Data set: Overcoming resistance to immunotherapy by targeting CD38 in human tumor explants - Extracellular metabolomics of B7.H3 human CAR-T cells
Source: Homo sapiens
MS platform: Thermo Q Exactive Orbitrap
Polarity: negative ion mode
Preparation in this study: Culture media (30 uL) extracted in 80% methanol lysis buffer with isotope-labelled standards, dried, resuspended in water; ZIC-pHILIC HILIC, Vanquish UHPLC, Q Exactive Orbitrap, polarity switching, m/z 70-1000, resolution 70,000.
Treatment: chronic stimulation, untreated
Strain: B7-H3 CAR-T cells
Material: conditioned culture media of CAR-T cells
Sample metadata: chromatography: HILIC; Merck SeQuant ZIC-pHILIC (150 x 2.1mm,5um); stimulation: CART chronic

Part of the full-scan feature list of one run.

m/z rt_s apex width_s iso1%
228.996 673 1.4e6 24 -
437.017 673 1.3e6 10 14
124.040 673 9.7e5 386 -
157.011 673 8.8e5 21 -
145.098 673 8.0e5 14 -
105.757 673 3.6e5 13 -
117.036 673 3.0e5 13 -
389.957 673 2.4e5 12 -
415.036 674 2.1e6 16 14
306.051 674 3.8e5 10 -
109.040 674 2.2e5 14 -
72.993 674 2.2e5 17 -
279.052 675 1.1e6 14 -
289.115 675 7.2e5 9 -
452.993 675 3.2e5 7 -
135.071 675 3.2e5 13 -
161.026 675 3.0e5 21 -
123.902 675 2.4e5 66 -
207.006 675 2.0e5 12 -
390.954 676 9.0e5 25 11
326.973 676 8.1e5 18 -
309.991 676 5.7e5 23 -
350.041 676 5.2e5 18 -
458.999 676 4.1e5 12 -
135.038 676 2.9e5 23 -
446.931 676 2.1e5 20 -
310.988 678 2.2e6 27 -
338.072 678 8.4e5 16 -
96.977 678 6.6e5 23 -
392.028 678 4.5e5 9 -
217.976 678 2.5e5 12 -
135.013 678 2.0e5 18 -
178.051 679 9.2e5 14 -
201.135 679 6.9e5 15 -
231.109 679 4.4e5 12 -
348.955 679 3.9e5 29 -
176.020 679 3.3e5 9 -
134.988 679 2.8e5 6 -
103.999 679 2.3e5 35 -
346.947 680 7.2e5 28 -
321.046 680 4.9e5 15 -
221.030 680 2.8e5 29 -
306.939 680 2.8e5 25 -
417.064 680 2.3e5 10 -
273.024 681 4.8e5 28 -
220.976 681 4.0e5 13 -
424.040 681 3.6e5 8 -
313.019 681 2.9e5 14 -
363.037 683 5.9e5 16 14
127.003 683 3.7e5 42 -
254.988 683 2.1e5 37 -
388.965 685 1.4e6 24 -
239.003 685 1.1e6 34 -
75.009 685 1.1e6 23 -
467.044 685 3.3e5 9 -
255.014 685 2.7e5 13 -
397.079 685 2.4e5 26 -
374.073 685 2.0e5 16 -
387.969 686 4.1e5 19 -
466.942 686 2.9e5 17 -
179.019 686 2.6e5 15 -
184.985 687 6.4e5 12 -
380.063 687 4.1e5 16 -
238.007 687 2.9e5 28 -
267.035 687 2.4e5 15 -
249.061 687 2.1e5 21 -
428.084 688 2.3e6 12 12
293.051 688 5.3e5 23 14
316.980 688 3.8e5 27 -
327.032 688 3.7e5 12 -
432.091 688 3.2e5 11 -
247.045 688 2.6e5 12 -
259.045 688 2.2e5 30 -
201.051 689 2.4e5 9 -
523.074 690 7.6e5 15 -
580.258 690 4.6e5 73 -
665.215 690 2.1e5 20 -
308.062 690 2.1e5 12 -
275.088 692 6.3e5 11 13
341.072 692 5.9e5 13 17
135.045 692 3.4e5 14 -
260.041 692 2.3e5 11 -
246.061 692 2.0e5 15 -
219.562 693 1.9e6 13 -
275.040 693 8.0e5 18 12
204.999 693 5.9e5 19 -
368.059 694 2.1e6 11 12
454.088 694 1.9e6 12 -
558.062 694 3.0e5 11 -
379.050 694 2.5e5 13 -
637.038 694 2.2e5 9 34
505.063 694 2.2e5 16 -
334.046 695 1.2e6 13 -
559.059 695 6.2e5 11 19
96.977 695 5.8e5 50 -
365.081 696 9.0e5 12 17
257.030 696 7.7e5 13 12
335.006 696 6.9e5 8 -
220.064 696 4.3e5 12 -
177.986 696 3.3e5 11 -
289.067 696 2.4e5 12 -
178.982 697 1.0e6 12 -
222.972 697 5.7e5 11 -
135.044 697 3.7e5 15 -
246.991 697 2.9e5 13 -
282.993 697 2.8e5 15 -
201.004 699 2.4e6 13 8
302.147 699 1.0e6 12 12
300.949 699 1.0e6 11 -
441.069 699 6.1e5 11 13
291.035 699 2.7e5 18 -
299.953 699 2.4e5 11 -
274.140 699 2.1e5 12 -
149.009 701 2.2e6 11 4
235.045 701 5.3e5 30 11
201.040 701 3.8e5 32 -
252.982 701 2.2e5 13 -
139.040 702 7.0e5 11 -
194.905 702 5.5e5 33 -
258.920 702 4.8e5 43 -
230.996 702 2.9e5 13 -
451.072 702 2.5e5 14 -
146.046 704 1.1e6 11 7
265.056 704 6.0e5 9 -
309.046 704 3.3e5 12 -
190.035 704 3.2e5 11 -
336.898 704 2.6e5 28 -
157.014 704 2.6e5 21 -
117.036 704 2.6e5 37 -
259.012 707 2.3e5 11 -
208.934 708 1.1e6 15 -
232.924 708 6.2e5 21 -
305.051 708 4.5e5 17 11
210.931 708 4.3e5 15 -
276.931 708 2.1e5 35 -
233.030 709 4.2e5 19 -
187.024 710 6.5e5 18 8
286.911 710 3.1e5 15 -
390.981 712 1.8e6 11 15
312.007 712 1.5e6 11 -
154.947 712 7.5e5 52 -
389.985 713 5.0e5 10 -
166.975 713 4.5e5 10 -
236.023 713 3.9e5 8 -
263.040 713 3.1e5 35 -
173.957 713 2.8e5 40 -
174.004 713 2.5e5 13 -
269.014 713 2.2e5 11 -
236.105 714 2.6e5 77 -
204.015 715 3.0e5 13 -
617.153 718 1.5e6 12 21
262.953 718 7.4e5 12 -
340.930 718 5.0e5 12 12
308.072 718 4.3e5 12 29
200.965 720 2.2e6 8 4
110.970 720 1.3e6 8 -
269.942 720 7.8e5 12 -
290.946 720 7.8e5 11 -
365.930 720 4.8e5 11 -
228.921 720 3.7e5 11 -
192.961 720 2.6e5 11 -
209.976 721 1.7e6 10 -
220.939 721 1.5e6 8 -
76.970 721 1.1e6 7 -
348.916 721 6.3e5 12 17
132.995 721 6.2e5 10 -
138.987 721 4.5e5 12 -
148.954 721 4.1e5 7 -
312.942 721 3.8e5 7 -
186.965 721 2.9e5 10 -
128.968 721 2.8e5 10 -
402.994 721 2.5e5 14 -
298.916 721 2.5e5 8 -
320.924 721 2.3e5 8 -
444.904 721 2.1e5 11 -
208.946 721 2.0e5 10 -
202.941 721 2.0e5 7 -
366.927 722 1.8e6 12 18
289.948 722 1.1e6 12 19
314.945 722 3.9e5 11 13
211.971 722 3.5e5 12 -
271.938 722 3.1e5 12 21
392.923 723 2.6e5 11 -
208.937 725 6.3e5 5 -
247.056 726 2.3e5 11 -
293.175 727 2.1e6 83 -
293.051 727 1.3e6 13 14
217.035 727 1.2e6 15 -
330.892 727 2.9e5 7 -
272.918 727 2.7e5 5 -
194.940 727 2.5e5 11 -
254.911 727 2.2e5 9 -
576.757 727 2.1e5 4 -
111.008 728 2.4e6 5 -
336.858 728 2.0e6 17 -
252.914 728 1.9e6 8 -
237.124 728 1.2e6 86 13
391.018 728 8.9e5 9 13
456.807 728 7.3e5 17 -
338.854 728 2.7e5 15 -
